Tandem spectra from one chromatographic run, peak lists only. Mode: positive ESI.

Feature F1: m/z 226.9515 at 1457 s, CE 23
n, m/e, Abundance
1, 52.992, 87
2, 65.003, 74
3, 132.931, 100
4, 156.064, 76
5, 187.965, 85

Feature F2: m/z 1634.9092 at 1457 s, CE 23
n, m/e, Abundance
1, 171.092, 63
2, 202.089, 100
3, 227.387, 58
4, 284.733, 62
5, 335.412, 63
6, 595.013, 74
7, 781.873, 60
8, 839.101, 68
9, 842.688, 55
10, 1436.726, 61
11, 1551.048, 70

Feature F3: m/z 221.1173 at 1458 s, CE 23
n, m/e, Abundance
1, 90.977, 46
2, 132.702, 8
3, 221.117, 100

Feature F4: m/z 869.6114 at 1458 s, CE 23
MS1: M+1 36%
n, m/e, Abundance
1, 113.941, 27
2, 207.194, 27
3, 225.263, 26
4, 270.288, 30
5, 394.068, 29
6, 489.888, 31
7, 501.560, 29
8, 708.543, 100
9, 823.652, 38
10, 869.610, 61

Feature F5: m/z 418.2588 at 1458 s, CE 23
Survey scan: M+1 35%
n, m/e, Abundance
1, 74.954, 87
2, 202.873, 93
3, 284.762, 98
4, 290.325, 100
5, 392.875, 100
6, 392.912, 92

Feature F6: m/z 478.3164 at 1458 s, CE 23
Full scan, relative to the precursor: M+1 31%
n, m/e, Abundance
1, 71.012, 100
2, 101.013, 71
3, 106.037, 81
4, 110.100, 74
5, 117.882, 73
6, 195.077, 80
7, 223.099, 77
8, 321.216, 80
9, 350.817, 90
10, 384.390, 89
11, 398.457, 76

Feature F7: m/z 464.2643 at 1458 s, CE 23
n, m/e, Abundance
1, 61.441, 76
2, 69.011, 95
3, 70.252, 86
4, 88.270, 84
5, 152.624, 85
6, 158.269, 81
7, 241.752, 79
8, 384.618, 100

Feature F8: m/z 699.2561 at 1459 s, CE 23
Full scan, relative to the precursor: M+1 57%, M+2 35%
n, m/e, Abundance
1, 86.964, 100
2, 287.142, 95
3, 309.714, 89
4, 333.832, 96
5, 529.232, 82

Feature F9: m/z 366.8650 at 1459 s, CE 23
n, m/e, Abundance
1, 53.039, 96
2, 107.944, 100
3, 148.176, 91
4, 158.880, 94
5, 161.192, 86

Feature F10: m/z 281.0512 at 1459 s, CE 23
n, m/e, Abundance
1, 82.945, 63
2, 223.901, 51
3, 281.052, 100

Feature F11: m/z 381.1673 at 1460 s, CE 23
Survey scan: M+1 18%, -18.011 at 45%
n, m/e, Abundance
1, 67.971, 6
2, 202.051, 7
3, 202.066, 11
4, 268.232, 6
5, 358.153, 7
6, 381.167, 100

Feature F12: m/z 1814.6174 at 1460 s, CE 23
n, m/e, Abundance
1, 188.772, 80
2, 467.331, 89
3, 496.674, 91
4, 518.605, 90
5, 751.849, 100
6, 1223.620, 94
7, 1228.108, 88

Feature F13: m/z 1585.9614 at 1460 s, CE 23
n, m/e, Abundance
1, 199.801, 77
2, 306.048, 72
3, 338.861, 87
4, 365.581, 72
5, 373.674, 78
6, 441.880, 68
7, 611.912, 100
8, 818.815, 79

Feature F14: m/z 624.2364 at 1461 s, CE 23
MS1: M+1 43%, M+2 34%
n, m/e, Abundance
1, 151.972, 98
2, 167.846, 78
3, 239.095, 92
4, 243.233, 87
5, 390.000, 84
6, 572.308, 100

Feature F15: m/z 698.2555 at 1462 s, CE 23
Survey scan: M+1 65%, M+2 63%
n, m/e, Abundance
1, 92.920, 40
2, 197.922, 42
3, 221.085, 57
4, 239.096, 61
5, 295.104, 81
6, 359.307, 46
7, 369.123, 100
8, 380.865, 36

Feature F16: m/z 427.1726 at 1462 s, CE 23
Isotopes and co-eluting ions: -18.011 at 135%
n, m/e, Abundance
1, 54.082, 17
2, 76.110, 19
3, 112.993, 22
4, 148.837, 19
5, 232.073, 17
6, 246.173, 19
7, 427.172, 100

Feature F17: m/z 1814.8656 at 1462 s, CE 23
n, m/e, Abundance
1, 158.185, 55
2, 202.089, 100
3, 296.656, 46
4, 301.967, 52
5, 475.402, 68
6, 685.945, 52
7, 700.608, 51
8, 1172.771, 58
9, 1484.608, 54
10, 1699.502, 55

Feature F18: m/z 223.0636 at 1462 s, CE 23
n, m/e, Abundance
1, 75.015, 16
2, 223.063, 100

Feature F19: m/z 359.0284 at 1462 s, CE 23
n, m/e, Abundance
1, 56.852, 93
2, 67.114, 94
3, 70.264, 100
4, 73.612, 95
5, 77.652, 96
6, 91.436, 86
7, 125.468, 94
8, 201.911, 87

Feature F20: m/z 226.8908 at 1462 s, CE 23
n, m/e, Abundance
1, 50.185, 95
2, 58.552, 91
3, 63.187, 77
4, 71.108, 84
5, 74.313, 88
6, 85.737, 90
7, 170.787, 100

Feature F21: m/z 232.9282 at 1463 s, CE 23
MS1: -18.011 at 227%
n, m/e, Abundance
1, 59.033, 34
2, 179.089, 41
3, 232.928, 100

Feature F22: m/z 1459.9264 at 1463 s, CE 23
n, m/e, Abundance
1, 259.960, 79
2, 296.001, 79
3, 407.965, 73
4, 935.187, 90
5, 946.073, 100
6, 1068.168, 92
7, 1187.372, 82
8, 1280.826, 85

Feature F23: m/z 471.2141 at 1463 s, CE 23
n, m/e, Abundance
1, 153.999, 27
2, 242.771, 26
3, 280.028, 29
4, 306.711, 29
5, 312.143, 25
6, 373.718, 33
7, 471.215, 100

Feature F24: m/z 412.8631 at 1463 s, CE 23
n, m/e, Abundance
1, 54.056, 90
2, 99.005, 97
3, 138.105, 100
4, 214.271, 94
5, 363.802, 93

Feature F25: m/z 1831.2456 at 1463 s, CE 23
n, m/e, Abundance
1, 202.255, 81
2, 204.983, 74
3, 703.589, 79
4, 881.125, 100
5, 1201.540, 92

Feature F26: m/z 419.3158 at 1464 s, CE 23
n, m/e, Abundance
1, 74.873, 87
2, 104.106, 89
3, 115.990, 86
4, 163.913, 87
5, 187.888, 100
6, 194.112, 91

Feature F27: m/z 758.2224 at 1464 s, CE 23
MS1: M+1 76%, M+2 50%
n, m/e, Abundance
1, 107.967, 5
2, 149.045, 8
3, 167.055, 15
4, 171.799, 4
5, 221.085, 13
6, 225.043, 7
7, 239.095, 18
8, 281.051, 28
9, 295.104, 8
10, 299.062, 100
11, 341.019, 7
12, 355.070, 34
13, 359.029, 30
14, 415.036, 37
15, 429.089, 49
16, 503.107, 55
17, 709.412, 4
18, 758.225, 6

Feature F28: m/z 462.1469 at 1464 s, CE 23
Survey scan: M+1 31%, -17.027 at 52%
n, m/e, Abundance
1, 59.958, 74
2, 115.924, 70
3, 140.946, 70
4, 185.828, 77
5, 244.895, 85
6, 265.202, 100
7, 440.257, 71

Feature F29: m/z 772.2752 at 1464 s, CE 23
n, m/e, Abundance
1, 107.894, 100
2, 163.945, 91
3, 195.249, 75
4, 217.998, 83
5, 374.711, 79
6, 482.980, 68
7, 619.468, 83
8, 673.872, 75

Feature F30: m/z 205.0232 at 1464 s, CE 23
n, m/e, Abundance
1, 79.950, 10
2, 88.978, 15
3, 205.023, 100

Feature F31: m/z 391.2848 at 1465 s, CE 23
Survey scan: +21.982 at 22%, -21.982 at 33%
n, m/e, Abundance
1, 51.445, 96
2, 52.586, 93
3, 60.321, 98
4, 71.960, 86
5, 128.550, 93
6, 197.542, 81
7, 203.742, 86
8, 211.782, 100

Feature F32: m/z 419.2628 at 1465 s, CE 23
n, m/e, Abundance
1, 106.916, 56
2, 113.052, 56
3, 179.153, 57
4, 230.998, 54
5, 242.273, 63
6, 255.245, 55
7, 282.906, 100
8, 294.857, 57
9, 361.058, 64

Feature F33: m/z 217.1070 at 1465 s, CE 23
n, m/e, Abundance
1, 51.951, 20
2, 52.031, 19
3, 128.995, 21
4, 155.070, 24
5, 202.066, 40
6, 217.106, 100

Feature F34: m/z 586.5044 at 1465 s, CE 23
n, m/e, Abundance
1, 98.080, 83
2, 115.995, 92
3, 288.833, 85
4, 311.032, 98
5, 406.495, 82
6, 445.747, 85
7, 458.674, 82
8, 469.946, 100
9, 545.424, 95

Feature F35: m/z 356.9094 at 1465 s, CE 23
n, m/e, Abundance
1, 91.057, 100
2, 117.002, 63
3, 218.925, 58
4, 224.227, 64
5, 287.008, 72
6, 296.724, 57

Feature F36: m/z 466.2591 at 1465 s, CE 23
n, m/e, Abundance
1, 209.901, 100
2, 268.076, 95
3, 308.287, 97
4, 372.294, 96

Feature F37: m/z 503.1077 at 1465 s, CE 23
n, m/e, Abundance
1, 60.890, 27
2, 123.036, 39
3, 132.159, 35
4, 149.045, 56
5, 167.056, 35
6, 270.340, 32
7, 281.052, 42
8, 299.062, 100
9, 415.036, 34
10, 476.288, 39

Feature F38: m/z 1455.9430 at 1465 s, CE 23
n, m/e, Abundance
1, 242.768, 93
2, 516.282, 100
3, 594.159, 93
4, 670.259, 92
5, 765.286, 82

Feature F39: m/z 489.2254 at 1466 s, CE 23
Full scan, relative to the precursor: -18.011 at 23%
n, m/e, Abundance
1, 81.945, 7
2, 219.032, 8
3, 263.925, 8
4, 314.236, 7
5, 393.244, 8
6, 489.225, 100

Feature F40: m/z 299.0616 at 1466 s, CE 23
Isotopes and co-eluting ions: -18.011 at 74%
n, m/e, Abundance
1, 87.073, 100
2, 106.889, 77
3, 131.977, 84

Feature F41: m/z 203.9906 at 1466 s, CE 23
n, m/e, Abundance
1, 70.981, 15
2, 79.920, 13
3, 106.961, 13
4, 203.990, 100

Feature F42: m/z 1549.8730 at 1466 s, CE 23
n, m/e, Abundance
1, 153.877, 84
2, 169.175, 80
3, 203.335, 99
4, 300.397, 87
5, 374.802, 86
6, 737.927, 82
7, 1417.949, 100

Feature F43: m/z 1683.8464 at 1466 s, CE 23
n, m/e, Abundance
1, 187.709, 85
2, 209.597, 74
3, 258.819, 70
4, 590.162, 81
5, 660.977, 77
6, 1557.846, 100

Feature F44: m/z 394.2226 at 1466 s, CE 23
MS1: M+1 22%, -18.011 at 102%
n, m/e, Abundance
1, 57.960, 92
2, 69.061, 100
3, 73.966, 87
4, 153.032, 86
5, 345.977, 83

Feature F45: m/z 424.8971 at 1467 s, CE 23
n, m/e, Abundance
1, 55.899, 76
2, 56.928, 87
3, 57.074, 93
4, 81.985, 97
5, 93.068, 100
6, 105.857, 100
7, 221.250, 96

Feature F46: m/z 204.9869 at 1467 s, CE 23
n, m/e, Abundance
1, 88.978, 14
2, 89.081, 10
3, 96.939, 10
4, 204.987, 100

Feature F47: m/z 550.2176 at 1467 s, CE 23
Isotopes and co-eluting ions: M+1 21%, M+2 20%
n, m/e, Abundance
1, 64.977, 86
2, 76.021, 83
3, 86.065, 83
4, 101.852, 83
5, 164.951, 83
6, 167.185, 85
7, 189.036, 80
8, 255.968, 73
9, 397.768, 100

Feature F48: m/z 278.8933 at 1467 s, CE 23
n, m/e, Abundance
1, 50.743, 74
2, 52.427, 83
3, 56.851, 78
4, 61.158, 77
5, 88.831, 81
6, 92.469, 75
7, 98.359, 75
8, 109.795, 67
9, 135.058, 77
10, 211.279, 73
11, 227.080, 78
12, 254.547, 100

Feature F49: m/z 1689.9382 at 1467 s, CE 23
n, m/e, Abundance
1, 150.788, 88
2, 190.158, 90
3, 195.503, 79
4, 231.180, 81
5, 289.986, 85
6, 384.379, 79
7, 474.429, 80
8, 493.223, 91
9, 513.683, 82
10, 605.331, 83
11, 656.853, 89
12, 1086.675, 82
13, 1105.827, 100

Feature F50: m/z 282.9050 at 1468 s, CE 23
n, m/e, Abundance
1, 53.518, 100
2, 95.737, 100
3, 98.448, 97
4, 103.212, 78
5, 105.322, 79
6, 105.929, 79
7, 108.229, 82
8, 118.634, 94

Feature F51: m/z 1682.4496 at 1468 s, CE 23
n, m/e, Abundance
1, 151.810, 94
2, 153.228, 86
3, 555.482, 96
4, 609.109, 95
5, 618.934, 100
6, 822.429, 99
7, 1440.521, 99

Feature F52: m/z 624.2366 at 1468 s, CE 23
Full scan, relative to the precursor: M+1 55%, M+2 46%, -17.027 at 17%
n, m/e, Abundance
1, 75.903, 93
2, 182.062, 100
3, 247.225, 97
4, 284.887, 82
5, 285.246, 91
6, 399.773, 86

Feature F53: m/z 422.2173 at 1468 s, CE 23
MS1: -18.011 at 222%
n, m/e, Abundance
1, 66.026, 59
2, 88.050, 47
3, 91.015, 54
4, 95.942, 54
5, 118.949, 48
6, 183.928, 45
7, 185.049, 50
8, 202.066, 100
9, 203.070, 50
10, 207.263, 61
11, 211.944, 49
12, 339.830, 59
13, 365.147, 56
14, 397.376, 53

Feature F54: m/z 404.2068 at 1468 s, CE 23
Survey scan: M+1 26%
n, m/e, Abundance
1, 92.056, 82
2, 131.971, 95
3, 290.993, 85
4, 297.814, 100

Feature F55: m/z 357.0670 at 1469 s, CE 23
n, m/e, Abundance
1, 70.076, 12
2, 125.100, 10
3, 287.006, 16
4, 304.940, 10
5, 337.323, 10
6, 357.068, 100

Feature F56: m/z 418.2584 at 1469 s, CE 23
n, m/e, Abundance
1, 98.117, 87
2, 101.049, 87
3, 224.035, 100
4, 228.020, 88
5, 263.995, 81
6, 337.070, 82
7, 350.892, 91

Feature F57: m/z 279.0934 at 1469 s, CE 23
n, m/e, Abundance
1, 105.107, 23
2, 186.854, 24
3, 226.020, 26
4, 279.093, 100

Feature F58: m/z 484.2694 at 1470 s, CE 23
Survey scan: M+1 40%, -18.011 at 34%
n, m/e, Abundance
1, 81.925, 47
2, 87.549, 54
3, 185.458, 51
4, 187.113, 55
5, 484.274, 100

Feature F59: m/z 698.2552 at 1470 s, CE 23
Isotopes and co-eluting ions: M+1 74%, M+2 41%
n, m/e, Abundance
1, 80.948, 100
2, 110.879, 89
3, 332.282, 95
4, 596.639, 99

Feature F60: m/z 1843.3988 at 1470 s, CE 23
n, m/e, Abundance
1, 199.102, 95
2, 212.963, 94
3, 279.938, 83
4, 287.731, 82
5, 464.698, 89
6, 654.122, 93
7, 891.117, 100
8, 920.276, 95
9, 964.893, 86
10, 1176.739, 100

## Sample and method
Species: Homo sapiens
Instrument: Thermo Orbitrap Exploris 240
Study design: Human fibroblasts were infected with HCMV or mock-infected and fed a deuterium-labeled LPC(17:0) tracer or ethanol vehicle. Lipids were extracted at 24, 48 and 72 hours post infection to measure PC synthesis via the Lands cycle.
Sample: treatment: HCMV infection (TB40/E-GFP); material: cultured fibroblast cells; time: 72 hours post infection; strain: HFF-hTERT fibroblasts
Study: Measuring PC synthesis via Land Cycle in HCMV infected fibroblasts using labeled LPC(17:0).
